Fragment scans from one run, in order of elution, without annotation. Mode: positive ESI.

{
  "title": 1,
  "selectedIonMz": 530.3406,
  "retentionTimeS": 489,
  "ions": {"530.3382": 1000,"251.0581": 323,"247.0422": 259,"115.1130": 220,"307.1045": 220,"250.0676": 203,"209.0258": 190,"189.0029": 185,"481.2223": 177,"190.9909": 164,"174.0772": 155,"423.1940": 155,"428.1862": 147,"117.0900": 142,"175.1336": 142,"154.9634": 134,"163.0030": 134,"217.0445": 134,"160.9551": 129,"173.1480": 129,"208.9851": 129,"233.1701": 129,"289.0963": 125,"347.1403": 125,"306.3566": 121,"424.1819": 121,"191.0184": 116,"269.0442": 116,"174.1534": 112,"249.0357": 112,"249.0603": 112,"365.1502": 112,"176.9980": 108,"207.0309": 108,"211.0370": 108,"521.2517": 108}
}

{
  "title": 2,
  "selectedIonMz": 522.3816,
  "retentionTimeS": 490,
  "ions": {"115.1127": 1000,"173.1533": 691,"231.1966": 351,"233.1759": 290,"243.1831": 275,"214.1534": 271,"175.1364": 218,"117.0913": 210,"369.2572": 164,"173.1221": 153,"506.3466": 149,"99.0751": 145,"81.0316": 137,"101.1012": 137,"310.2307": 137,"348.7337": 137,"272.7116": 134,"447.2989": 134,"232.1225": 130,"116.1042": 126,"430.2877": 126,"257.1320": 122,"273.1821": 122,"522.3774": 122,"116.1202": 118,"193.1514": 118,"249.2072": 118}
}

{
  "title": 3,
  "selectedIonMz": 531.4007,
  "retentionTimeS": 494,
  "ions": {"117.0915": 1000,"175.1325": 684,"173.1530": 681,"115.1121": 669,"233.1740": 376,"291.2155": 174,"135.1019": 166,"231.1926": 160,"99.0797": 145,"176.1361": 134,"349.2553": 133,"173.1172": 125,"115.0756": 102,"407.3015": 98,"118.0916": 86,"108.0857": 75,"174.1525": 75,"251.1831": 70,"365.1379": 69,"157.1225": 67,"367.1300": 54,"116.0792": 52,"209.0366": 52,"425.3025": 51,"101.0962": 48,"189.0087": 47,"233.1447": 46,"234.1756": 46,"307.1060": 42,"193.0188": 40,"247.0507": 40,"146.1141": 36,"309.2166": 36,"161.0117": 35,"289.0922": 35,"529.8482": 34}
}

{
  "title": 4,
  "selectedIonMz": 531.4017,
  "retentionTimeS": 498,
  "ions": {"117.0913": 1000,"175.1328": 697,"115.1118": 604,"173.1537": 484,"233.1748": 298,"291.2152": 134,"176.1367": 70,"115.0756": 67,"234.1772": 58,"116.1147": 57,"99.0807": 54,"174.1565": 53,"101.0971": 53,"118.0952": 50,"231.1960": 43,"349.2583": 40,"407.2998": 32,"135.1020": 31}
}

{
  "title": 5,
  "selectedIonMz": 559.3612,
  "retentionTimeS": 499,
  "ions": {"559.3580": 1000,"115.1115": 528,"175.1344": 500,"233.1763": 382,"249.0568": 361,"207.0161": 354,"425.1845": 312,"117.0927": 299,"365.1477": 299,"423.1832": 292,"305.0873": 250,"118.0919": 243,"191.0182": 243,"173.1531": 236,"189.0120": 236,"99.0787": 229,"291.0973": 229,"108.0836": 222,"97.1004": 215,"247.0424": 215,"117.0748": 201,"289.0944": 201,"523.2693": 201,"96.0300": 194,"193.0186": 194,"234.0499": 194,"307.1001": 194,"116.1097": 188,"174.1374": 188,"263.0734": 188,"365.1135": 188,"77.0528": 181,"231.0561": 181,"233.0547": 181,"407.3024": 181,"231.1948": 174}
}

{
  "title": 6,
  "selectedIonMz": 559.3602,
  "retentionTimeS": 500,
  "ions": {"559.3535": 1000,"173.1540": 790,"289.0927": 530,"365.1416": 470,"249.0571": 450,"247.0490": 430,"175.1434": 400,"292.2247": 370,"115.1147": 360,"190.0038": 320,"309.1006": 320,"161.0054": 310,"307.1053": 310,"233.1763": 300,"488.2210": 300,"191.0209": 290,"211.0232": 280,"251.0591": 280,"347.1100": 270,"523.2648": 270,"175.0926": 260,"232.1162": 260,"308.0839": 260,"234.1772": 250,"291.2009": 250,"99.0807": 240,"219.0291": 240,"291.2383": 240,"115.0745": 230,"157.1075": 230,"173.2162": 230,"203.0962": 230,"232.1981": 230,"539.2702": 230,"191.0018": 220,"233.0577": 220}
}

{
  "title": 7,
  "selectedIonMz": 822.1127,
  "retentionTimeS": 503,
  "ions": {"173.1534": 1000,"175.1323": 811,"117.0916": 679,"115.1115": 604,"231.1948": 457,"233.1738": 377,"349.2598": 268,"173.1208": 236,"291.2174": 226,"101.0957": 163,"157.1218": 132,"115.0760": 130,"176.1394": 126,"249.2054": 126,"234.1744": 124,"465.3393": 101,"425.3072": 99,"174.1533": 98,"350.2680": 96,"159.1391": 88,"116.1143": 87,"231.1643": 84,"233.1344": 84,"523.3864": 78,"639.4673": 78,"99.0775": 76,"191.1649": 74,"541.3936": 74,"135.1052": 71,"407.3013": 71,"408.3061": 71,"175.1653": 68,"466.3482": 67,"367.2611": 62,"309.2244": 60,"250.2110": 59}
}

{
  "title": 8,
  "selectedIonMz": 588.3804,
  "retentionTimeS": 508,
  "ions": {"588.3779": 1000,"249.0628": 520,"209.0330": 481,"307.0826": 265,"307.1113": 243,"115.1143": 238,"173.1497": 232,"226.0189": 221,"425.1852": 210,"231.1710": 193,"405.1872": 193,"174.0480": 188,"250.0441": 182,"408.2918": 182,"232.0495": 177,"269.0666": 177,"310.0958": 177,"349.1351": 177,"233.1780": 166,"347.1323": 166,"183.0873": 160,"407.2984": 160,"265.0669": 155,"206.0385": 149,"483.3490": 149,"508.4206": 149,"191.0236": 144,"231.0436": 144,"423.1818": 144,"231.1948": 138,"262.0698": 138,"247.0176": 133,"248.0496": 133,"251.0623": 133,"482.2288": 133,"189.0032": 127}
}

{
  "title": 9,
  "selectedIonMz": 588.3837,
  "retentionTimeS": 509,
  "ions": {"588.3873": 1000,"173.1140": 297,"290.0928": 280,"423.1822": 280,"424.1730": 271,"117.0930": 263,"249.0419": 254,"263.0379": 254,"307.0986": 254,"311.1037": 237,"365.1363": 237,"209.0244": 229,"183.0442": 220,"189.0060": 212,"250.0441": 212,"481.2368": 212,"133.0847": 203,"175.1302": 203,"247.0427": 203,"248.0643": 203,"305.0886": 203,"233.0425": 195,"265.0507": 195,"116.1136": 186,"247.0208": 186,"309.0984": 186,"191.0177": 178,"231.0827": 178,"423.1319": 178,"566.4501": 178,"173.1428": 169,"249.0605": 169,"521.2623": 169,"193.0133": 161,"289.1181": 161,"292.2213": 161}
}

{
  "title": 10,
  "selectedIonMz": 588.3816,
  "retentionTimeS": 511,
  "ions": {"588.3773": 1000,"117.0925": 675,"173.1586": 484,"249.0584": 397,"347.1350": 325,"160.9776": 317,"307.1164": 310,"205.0079": 286,"231.0646": 270,"469.9278": 262,"479.2509": 254,"99.0787": 238,"115.1046": 238,"291.2145": 238,"541.2560": 238,"225.0380": 230,"357.2038": 230,"251.0572": 222,"310.1017": 222,"204.0880": 214,"305.0921": 214,"445.2603": 214,"211.0309": 206,"523.2466": 206,"311.1008": 198,"365.1363": 198,"407.3025": 198,"101.0969": 190,"174.1636": 190,"207.0345": 182,"309.1019": 182,"367.1321": 182,"405.1270": 182,"161.0054": 175,"175.1292": 175,"307.0854": 175}
}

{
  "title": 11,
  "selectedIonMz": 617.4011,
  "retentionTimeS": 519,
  "ions": {"617.4016": 1000,"233.1763": 460,"115.1115": 425,"249.1412": 363,"365.1573": 354,"249.0657": 345,"189.0060": 319,"539.2656": 301,"482.2245": 283,"347.3513": 257,"597.3073": 257,"173.1575": 248,"194.0134": 248,"209.0366": 248,"233.1520": 230,"522.2736": 230,"552.2828": 230,"190.0039": 221,"222.0159": 221,"251.1917": 221,"231.1857": 212,"615.4117": 212,"190.9906": 203,"367.1255": 195,"408.3079": 195,"423.1852": 195,"247.0583": 186,"350.2635": 186,"363.1185": 186,"363.1564": 186,"537.2789": 186,"249.0437": 177,"363.0844": 177,"290.1043": 168,"405.1752": 168,"481.2148": 168}
}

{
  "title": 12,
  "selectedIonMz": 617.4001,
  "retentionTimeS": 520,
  "ions": {"617.4044": 1000,"173.1531": 525,"207.0216": 302,"117.1265": 281,"405.2032": 266,"135.1026": 259,"115.1090": 252,"250.0536": 252,"481.2207": 245,"539.2774": 237,"309.1040": 230,"292.2180": 223,"117.0879": 216,"209.0164": 209,"230.0365": 209,"249.0689": 201,"367.1407": 201,"423.1827": 201,"205.0336": 194,"423.2134": 194,"425.1908": 180,"191.0181": 173,"291.0974": 173,"365.1525": 173,"118.0940": 166,"193.0188": 166,"265.0766": 166,"347.1324": 166,"349.1947": 166,"427.1848": 166,"289.0809": 158,"174.1558": 151,"233.1749": 151,"463.2088": 144,"596.3391": 144}
}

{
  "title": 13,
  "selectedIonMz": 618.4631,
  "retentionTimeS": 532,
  "ions": {"117.0913": 1000,"173.1539": 894,"115.1118": 771,"175.1328": 750,"233.1747": 406,"115.0750": 179,"291.2160": 170,"176.1359": 145,"231.1944": 125,"101.0960": 120,"118.0946": 107,"174.1561": 99,"292.2194": 75,"116.1153": 74,"407.2966": 74,"349.2568": 73,"173.1189": 57,"232.1997": 49,"234.1778": 46,"173.1229": 44,"159.1384": 42,"99.0807": 40,"231.1594": 39,"367.2626": 37,"217.1849": 30}
}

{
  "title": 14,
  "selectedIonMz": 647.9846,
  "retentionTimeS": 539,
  "ions": {"117.0906": 1000,"175.1327": 853,"173.1525": 806,"115.1122": 660,"233.1746": 532,"291.2168": 329,"231.1951": 168,"174.1576": 146,"115.0751": 144,"101.0963": 134,"176.1349": 111,"159.1389": 108,"116.1142": 91,"292.2195": 85,"407.2979": 81,"99.0827": 78,"350.2561": 78,"251.1874": 77,"465.3408": 75,"349.2591": 73,"523.3793": 67,"135.1006": 66,"234.1781": 66,"175.1611": 64,"425.3089": 64,"173.1953": 62,"367.2683": 60,"309.2269": 58,"157.1216": 55,"213.1471": 55,"115.1329": 53,"191.1657": 51,"117.0468": 47,"118.0952": 47,"77.0598": 42,"465.2770": 41}
}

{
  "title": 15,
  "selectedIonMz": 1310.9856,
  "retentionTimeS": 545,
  "ions": {"1310.9803": 1000,"115.1127": 434,"173.1527": 362,"231.1926": 342,"117.0916": 306,"175.1304": 240,"233.1757": 230,"174.1593": 161,"249.2135": 128,"173.0705": 125,"87.9768": 115,"215.1677": 115,"349.2617": 115,"116.1136": 112,"275.2793": 109,"101.0869": 105,"117.1093": 105,"289.2435": 99,"173.1219": 92,"405.3236": 92,"191.1613": 89,"217.1792": 89,"1308.8408": 89,"693.4874": 86,"290.2096": 82,"389.2681": 82,"675.2744": 82,"232.1952": 76,"347.2786": 72,"406.3225": 72,"421.3192": 72,"248.2022": 69,"448.3375": 69,"821.5368": 69,"637.4870": 66,"392.9623": 62}
}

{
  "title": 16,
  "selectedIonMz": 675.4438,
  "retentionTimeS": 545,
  "ions": {"173.1528": 1000,"117.0907": 890,"175.1339": 775,"115.1121": 693,"233.1745": 681,"675.4398": 622,"291.2157": 472,"176.1337": 346,"115.0758": 283,"231.1947": 283,"101.0969": 264,"349.2614": 244,"407.2964": 224,"174.1547": 213,"234.1776": 173,"465.3458": 157,"233.2068": 154,"350.2683": 154,"247.0459": 150,"118.0894": 142,"106.8574": 138,"598.3073": 138,"671.4670": 130,"173.1181": 126,"365.1440": 126,"467.3542": 126,"672.5189": 122,"157.1264": 118,"203.1588": 118,"116.1148": 114,"541.3871": 114,"119.0982": 110,"232.1952": 110,"159.9711": 106,"207.0181": 106,"292.2188": 106}
}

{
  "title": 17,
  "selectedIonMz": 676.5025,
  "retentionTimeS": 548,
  "ions": {"117.0907": 1000,"173.1539": 727,"175.1322": 663,"115.1113": 570,"233.1739": 463,"291.2159": 414,"231.1940": 187,"349.2563": 182,"116.1152": 144,"118.0936": 128,"174.1555": 117,"101.0954": 110,"465.3403": 96,"289.2358": 92,"115.0737": 85,"407.2889": 85,"231.1601": 83,"234.1765": 82,"173.1287": 79,"232.1954": 65,"99.0778": 64,"159.1449": 64,"292.2192": 64,"231.2251": 62,"157.1400": 61,"273.2017": 59,"367.2629": 56,"524.3840": 56,"581.4213": 56,"191.1201": 53,"158.1301": 52,"135.1072": 50,"523.3925": 50,"235.1770": 46,"271.2040": 46,"600.4337": 46}
}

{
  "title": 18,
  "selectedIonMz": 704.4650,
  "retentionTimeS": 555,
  "ions": {"115.1122": 1000,"173.1538": 946,"175.1308": 932,"117.0909": 730,"115.0759": 604,"233.1740": 590,"704.4641": 475,"349.2592": 435,"291.2127": 363,"173.1321": 334,"231.1933": 281,"101.0974": 270,"174.1577": 241,"118.0928": 219,"426.3161": 216,"368.2865": 209,"307.2477": 187,"189.0033": 162,"309.2269": 155,"523.3879": 155,"302.3054": 151,"465.3444": 151,"116.1158": 147,"173.2137": 144,"289.1961": 133,"99.0807": 130,"217.1880": 126,"247.0484": 126,"347.1251": 122,"425.2690": 122,"249.2136": 119,"293.2061": 119,"232.1970": 115,"232.2620": 112,"262.1860": 112,"289.2347": 108}
}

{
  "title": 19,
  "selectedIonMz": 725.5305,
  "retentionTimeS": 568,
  "ions": {"173.1555": 1000,"545.3737": 371,"723.0314": 361,"234.1750": 351,"272.1902": 351,"463.3505": 330,"725.5372": 330,"289.2402": 309,"617.4046": 289,"117.0921": 278,"717.9441": 278,"722.5404": 278,"356.7638": 268,"385.2474": 268,"603.3874": 268,"561.9284": 258,"717.0161": 258,"115.1047": 247,"175.1270": 247,"157.1176": 237,"504.2534": 237,"445.3026": 227,"482.3472": 217,"496.3958": 217,"501.2929": 217,"714.5438": 217,"311.2205": 206}
}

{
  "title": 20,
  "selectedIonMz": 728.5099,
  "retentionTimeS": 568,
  "ions": {"173.1467": 1000,"717.0266": 947,"115.0773": 632,"330.2457": 632,"347.2810": 632,"728.5135": 526,"99.0807": 500,"726.0402": 500,"675.4454": 395,"726.5983": 342,"543.8818": 263}
}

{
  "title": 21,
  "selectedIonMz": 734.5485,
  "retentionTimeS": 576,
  "ions": {"117.0907": 1000,"115.1128": 985,"175.1333": 947,"173.1529": 901,"233.1745": 555,"291.2170": 547,"115.0755": 381,"231.1966": 282,"407.2974": 216,"159.1386": 157,"173.1185": 140,"465.3469": 136,"101.0950": 135,"249.2066": 121,"349.2613": 117,"234.1747": 112,"367.2807": 110,"116.1170": 108,"523.3877": 108,"291.1906": 106,"289.2351": 97,"99.0797": 95,"350.2762": 93,"118.0949": 91,"176.1364": 91,"309.2286": 91,"292.2164": 85,"145.1194": 83,"160.1410": 81,"174.1590": 81,"581.4219": 78,"657.4827": 76,"505.3766": 74,"389.2900": 68,"600.4511": 68,"133.0847": 61}
}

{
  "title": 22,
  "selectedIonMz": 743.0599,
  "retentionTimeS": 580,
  "ions": {"173.1524": 1000,"115.1114": 526,"249.2062": 429,"117.0889": 321,"175.1330": 308,"233.1838": 295,"407.2961": 250,"175.1007": 244,"234.1750": 218,"273.2051": 218,"174.1518": 212,"241.2027": 212,"417.3190": 205,"581.4263": 205,"445.3120": 199,"504.3475": 199,"115.0816": 192,"620.4765": 186,"523.3691": 179,"601.4226": 179,"185.1140": 173,"231.2041": 173,"359.2357": 173,"545.3682": 173,"99.0788": 167,"116.1158": 167,"176.1379": 167,"367.2746": 167,"650.8409": 167,"371.2395": 160,"189.1321": 154,"231.1798": 154,"351.2634": 154,"290.2267": 141,"309.2325": 141,"543.3852": 141}
}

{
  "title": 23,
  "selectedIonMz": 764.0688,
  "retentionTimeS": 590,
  "ions": {"117.0917": 1000,"173.1537": 913,"175.1329": 789,"233.1735": 769,"115.1112": 443,"291.2137": 440,"349.2590": 322,"231.1966": 299,"115.0740": 289,"99.0840": 245,"176.1374": 242,"523.3792": 235,"101.0972": 195,"231.1522": 185,"118.0923": 171,"177.1384": 141,"292.2200": 141,"249.2043": 138,"116.1158": 134,"309.2221": 134,"174.1572": 131,"191.1532": 131,"203.1618": 124,"581.4247": 124,"407.2934": 121,"483.3276": 117,"117.1439": 111,"251.1808": 111,"407.3391": 104,"421.3073": 104,"191.1221": 97,"175.1613": 94,"426.3090": 94,"582.4497": 94,"347.2403": 91,"597.4344": 91}
}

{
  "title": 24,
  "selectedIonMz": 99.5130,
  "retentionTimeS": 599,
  "ions": {"88.0237": 1000,"97.0081": 848,"79.0180": 826,"88.0041": 543,"89.0017": 543,"97.9562": 478}
}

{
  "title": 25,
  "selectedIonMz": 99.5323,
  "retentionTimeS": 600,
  "ions": {"88.0239": 1000,"97.0304": 219,"98.0057": 188,"96.0050": 175,"79.0111": 169,"82.0166": 169,"91.0083": 169,"83.0152": 106}
}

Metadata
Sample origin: Homo sapiens
Acquired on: maXis
Study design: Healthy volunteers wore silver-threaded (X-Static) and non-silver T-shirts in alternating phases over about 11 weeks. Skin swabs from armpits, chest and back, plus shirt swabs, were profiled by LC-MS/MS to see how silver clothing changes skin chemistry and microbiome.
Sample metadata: time: Week 10; material: skin swab, armpit; method: reverse phase C18, positive ESI, Maxis Impact II; clinical group: healthy
Data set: Lululemon clothes study
Tags: clothes, beauty
MassIVE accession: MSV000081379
